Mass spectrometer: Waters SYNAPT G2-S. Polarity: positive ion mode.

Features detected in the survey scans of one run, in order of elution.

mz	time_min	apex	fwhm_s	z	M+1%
143.033	1.18	2.8e3	16	-	-
353.081	1.18	2.8e3	28	1	25
181.096	1.18	2.6e3	23	-	-
213.122	1.18	2.5e3	36	-	-
171.027	1.18	2.2e3	16	-	-
240.964	1.18	2.2e3	16	-	-
323.034	1.18	2.2e3	16	-	-
322.074	1.18	1.8e3	24	-	-
153.017	1.18	1.3e3	16	-	-
211.106	1.18	1.2e3	23	-	-
309.055	1.18	1.1e3	15	-	-
227.137	1.18	1.0e3	21	-	-
113.022	1.18	9.3e2	20	-	-
272.108	1.18	8.1e2	24	-	-
184.095	1.24	2.3e3	25	-	-
288.116	1.24	2.2e3	21	-	-
191.034	1.24	2.1e3	20	-	-
257.997	1.24	1.9e3	20	-	-
442.101	1.24	1.7e3	12	-	-
267.075	1.24	8.1e2	25	-	-
383.034	1.32	1.0e3	28	-	-
242.100	1.32	9.7e2	28	-	-
108.044	1.38	2.8e3	20	-	-
230.137	1.38	2.0e3	16	-	-
136.930	1.38	2.0e3	28	-	-
229.031	1.38	1.5e3	25	-	-
162.112	1.38	1.2e3	32	-	-
311.121	1.38	1.1e3	23	-	-
335.976	1.38	8.5e2	32	-	-
132.101	1.38	8.2e2	16	-	-
110.060	1.46	2.7e3	15	-	-
104.070	1.46	2.3e3	15	-	-
253.113	1.46	1.7e3	20	-	-
140.999	1.46	1.7e3	15	-	-
273.056	1.46	1.2e3	15	-	-
185.041	1.46	1.1e3	23	-	-
243.084	1.46	1.0e3	40	-	-
137.023	1.46	9.2e2	15	-	-
273.093	1.51	1.7e3	25	-	-
199.057	1.51	1.3e3	33	-	-
